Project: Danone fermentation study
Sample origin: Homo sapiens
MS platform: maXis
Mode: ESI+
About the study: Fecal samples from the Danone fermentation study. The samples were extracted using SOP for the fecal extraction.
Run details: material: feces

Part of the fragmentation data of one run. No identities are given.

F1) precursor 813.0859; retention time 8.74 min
813.084 100
175.134 24
563.380 23
505.337 21
117.091 20
389.254 19
621.421 18
679.457 18
737.501 16
810.616 12
447.293 12
99.079 12
273.182 11
101.096 11
795.548 11
302.212 11
233.174 10
331.211 9
371.241 9
804.571 9
622.425 8
805.085 6

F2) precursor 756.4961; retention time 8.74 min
756.497 100
754.518 27
87.045 21
754.016 18
733.491 10
337.105 8
734.008 5
287.182 5
203.128 3
81.030 3
734.486 3
229.141 3
200.121 2
704.483 2
754.164 2
175.131 2
598.551 2
649.409 2
704.958 2
445.234 2
753.928 2
533.333 2

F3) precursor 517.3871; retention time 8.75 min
517.387 100
233.114 31
515.354 12
235.130 6
234.121 5
195.140 3
252.127 1
251.128 1
117.088 1
514.416 1
262.146 1
113.130 1
515.478 1
221.156 1
85.063 1
193.128 1
309.697 1
412.249 1
498.410 1
506.016 1
514.339 1
102.076 1

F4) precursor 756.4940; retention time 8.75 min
756.495 100
87.044 29
754.016 28
754.516 22
337.108 10
733.993 6
733.489 5
227.126 4
203.131 4
753.546 3
754.455 3
258.163 3
417.248 3
99.078 3
754.606 3
229.143 3
249.107 3
117.094 2
754.772 2
365.142 2
519.409 2
81.031 2

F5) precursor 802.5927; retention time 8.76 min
117.090 100
175.133 85
244.166 51
215.147 51
273.188 48
447.295 43
505.337 43
233.174 41
302.210 40
115.075 39
389.251 36
186.124 35
679.457 32
621.420 32
563.378 32
331.228 27
360.250 24
101.096 24
81.032 23
795.547 22
99.080 21
564.383 19

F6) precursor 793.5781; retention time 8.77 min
175.135 100
117.090 99
233.175 69
108.086 57
291.216 48
204.154 41
262.197 40
87.043 33
115.075 24
791.552 19
166.130 17
101.095 17
425.312 16
157.130 15
790.564 14
291.711 14
793.580 13
320.744 13
100.083 13
789.564 12
234.177 12
309.229 11

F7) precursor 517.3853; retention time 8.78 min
517.387 100
233.114 24
515.361 15
235.133 12
195.140 3
234.113 3
415.324 1
113.059 1
251.126 1
515.140 1
465.356 1
340.295 1
90.974 1
195.106 1
464.160 1
196.170 1
215.136 1
251.148 1
296.030 1
211.128 1
249.155 1
185.075 1

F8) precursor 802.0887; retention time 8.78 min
117.091 100
215.145 78
244.168 55
99.080 50
273.186 50
505.337 50
175.134 49
186.125 48
679.462 44
233.176 36
115.076 33
331.225 32
447.293 32
87.043 30
389.251 30
563.372 28
800.536 27
795.546 27
81.031 26
737.513 25
302.207 24
101.096 23

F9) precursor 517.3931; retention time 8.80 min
517.387 100
233.115 64
515.366 16
235.132 14
234.119 11
515.318 4
514.386 4
195.140 3
338.113 2
99.044 2
236.137 2
101.071 2
233.053 2
235.106 2
409.210 2
166.093 2
385.651 2
149.137 2
211.135 2
231.037 2
287.199 2
515.550 2

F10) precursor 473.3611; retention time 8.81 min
473.360 100
429.373 30
471.332 29
430.377 26
191.103 13
412.367 4
111.120 4
111.077 4
215.144 4
133.102 3
97.063 3
429.327 3
261.868 3
447.392 3
448.403 3
95.083 3
221.151 3
353.336 3
137.143 3
149.058 2
229.203 2
438.407 2

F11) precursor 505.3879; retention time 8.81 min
505.387 100
503.276 18
503.369 7
457.284 5
367.122 4
503.413 3
233.224 3
107.086 3
161.097 2
133.099 2
294.938 2
456.859 2
245.100 2
262.253 2
321.284 2
471.409 2
365.133 2
369.753 2
487.429 2
404.442 2
127.074 2
183.138 2

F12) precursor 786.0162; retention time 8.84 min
786.014 100
783.540 43
783.040 40
87.044 39
784.045 19
763.010 8
200.119 7
81.033 7
99.082 5
203.127 5
316.207 5
784.218 5
762.512 5
244.168 5
417.249 4
501.275 4
783.190 4
101.095 4
764.029 4
735.502 4
316.710 4
331.247 4

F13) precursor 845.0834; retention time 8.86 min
845.085 100
842.599 21
843.580 14
842.101 13
841.566 11
117.091 11
843.110 10
841.888 5
365.134 4
841.238 3
842.514 3
841.499 3
337.106 3
233.172 3
834.078 3
186.125 3
843.344 3
81.030 3
99.081 2
157.122 2
175.140 2
273.186 2

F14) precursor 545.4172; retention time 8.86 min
545.414 100
261.147 80
262.151 13
543.396 5
233.181 4
163.112 3
205.123 3
448.236 3
261.099 3
152.090 3
289.169 3
95.087 2
203.071 2
527.799 2
124.085 2
108.087 2
247.014 2
174.057 2
229.140 2
263.150 2
298.345 2
355.070 2

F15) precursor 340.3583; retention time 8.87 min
340.358 100
338.108 13
338.337 5
163.073 2
135.118 1
290.736 1
86.104 1
208.035 1
301.306 1
191.175 1
137.134 1
88.056 1
98.108 1
142.122 1
232.828 1
177.170 1
338.294 1
338.202 1
105.038 1
134.080 1
196.172 1
319.057 1

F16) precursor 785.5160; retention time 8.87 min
785.518 100
783.545 29
783.034 29
87.044 20
763.008 6
81.032 6
762.508 4
203.125 4
763.507 4
371.246 3
200.123 3
345.233 3
533.321 2
781.560 2
313.211 2
739.510 2
503.312 2
287.187 2
591.371 2
765.499 2
617.391 2
782.581 2

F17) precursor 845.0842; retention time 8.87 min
845.084 100
842.111 20
842.606 18
843.108 10
841.587 9
117.092 4
841.912 3
337.101 3
175.128 2
505.336 2
563.388 2
273.187 2
291.220 2
447.296 2
389.271 2
157.105 2
795.560 2
531.351 2
365.132 2
621.419 2
840.925 2
679.467 2

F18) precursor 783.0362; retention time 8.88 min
783.033 100
87.045 56
762.511 15
781.536 15
780.550 14
779.526 14
763.020 10
779.460 10
780.464 9
203.132 9
99.080 8
175.136 8
781.058 7
365.140 7
101.073 7
733.989 6
780.617 5
316.207 5
367.209 5
763.492 4
781.459 4
763.993 4

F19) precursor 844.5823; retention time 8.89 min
844.583 100
842.609 15
842.104 12
841.584 6
117.093 3
841.235 3
389.259 2
186.125 2
621.421 2
505.334 2
531.361 2
679.457 2
365.136 2
795.545 1
215.146 1
840.895 1
99.080 1
737.501 1
244.164 1
302.204 1
841.080 1
360.256 1

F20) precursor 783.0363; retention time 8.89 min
783.036 100
87.044 64
781.060 27
117.093 26
762.512 23
780.559 23
779.516 16
779.451 15
779.563 15
781.499 13
763.513 10
780.461 10
707.457 10
763.006 9
366.153 9
733.510 8
229.144 7
258.161 7
475.294 7
111.079 7
740.012 6
780.661 6

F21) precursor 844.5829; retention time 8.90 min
844.582 100
842.606 21
842.104 17
841.581 5
117.090 4
175.132 2
679.459 2
389.252 2
737.502 2
795.544 2
505.335 2
563.373 2
244.165 2
233.178 2
531.365 1
302.207 1
273.188 1
621.422 1
215.143 1
840.879 1
834.090 1
99.079 1

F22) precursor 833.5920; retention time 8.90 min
117.091 100
175.133 64
215.147 61
273.186 39
186.124 39
244.165 36
621.416 34
737.494 31
233.176 26
505.334 26
563.382 24
302.205 24
831.558 23
679.449 21
360.250 20
115.075 20
159.138 19
101.095 19
87.043 19
331.227 18
81.030 17
652.585 15

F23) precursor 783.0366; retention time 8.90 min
783.040 100
87.044 45
763.014 26
781.525 20
779.576 17
780.562 17
779.524 16
780.523 16
781.065 15
203.132 11
779.453 11
762.514 10
227.128 9
780.448 9
255.157 7
200.126 7
501.291 7
341.191 6
733.488 6
101.073 6
81.068 6
734.009 6

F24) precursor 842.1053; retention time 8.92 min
842.106 100
795.548 22
175.134 21
447.291 20
679.462 19
117.092 19
505.332 18
563.376 15
839.623 13
621.416 13
186.123 13
839.565 13
244.167 12
840.128 12
389.250 12
233.174 11
331.230 11
622.421 11
737.505 10
448.295 9
215.146 9
81.030 8

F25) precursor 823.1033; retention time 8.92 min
175.133 100
117.090 91
233.175 73
291.219 41
204.154 40
99.080 36
262.198 33
137.106 32
87.043 31
115.077 28
157.121 28
101.095 26
821.589 24
819.596 23
407.300 19
166.127 18
320.242 18
821.509 16
108.084 16
820.573 16
820.915 15
195.153 14

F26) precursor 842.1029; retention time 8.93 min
842.108 100
563.377 29
447.297 28
679.464 27
621.416 24
175.133 23
505.332 21
117.091 20
389.250 20
795.540 19
737.503 17
839.576 14
840.126 13
233.175 13
839.628 12
99.079 11
506.342 11
157.103 10
834.588 10
331.221 10
313.197 9
622.430 9

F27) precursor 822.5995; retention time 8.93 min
117.090 100
175.133 94
233.175 91
204.155 60
291.216 53
115.074 40
101.094 37
262.198 34
349.261 29
108.087 26
820.590 25
166.129 25
99.079 23
87.046 22
157.121 21
819.564 20
291.714 17
137.105 16
320.238 15
234.183 15
820.932 14
425.309 13

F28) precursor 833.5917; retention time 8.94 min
175.133 100
117.091 98
244.168 90
273.188 65
302.209 60
215.146 57
186.124 52
447.294 51
505.334 45
621.416 45
563.379 42
115.075 41
679.460 38
331.225 37
157.123 35
233.175 35
795.539 31
389.250 29
99.080 28
101.095 28
737.501 27
360.250 26

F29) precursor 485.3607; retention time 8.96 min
485.359 100
201.089 31
202.096 4
179.187 4
201.041 3
134.103 3
257.236 3
428.394 3
482.361 3
483.389 2
188.154 2
85.027 2
167.103 2
352.792 2
89.059 2
203.126 2
437.977 2
229.238 2
121.102 2
401.809 2
443.234 2
467.351 2

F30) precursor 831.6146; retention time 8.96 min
117.091 100
175.133 69
244.166 62
563.379 57
186.124 55
621.423 54
829.562 53
215.146 52
679.460 50
273.188 49
447.293 49
737.502 47
505.335 47
302.211 42
115.075 42
157.121 40
101.096 39
233.173 38
99.079 38
81.031 34
87.044 30
389.256 30
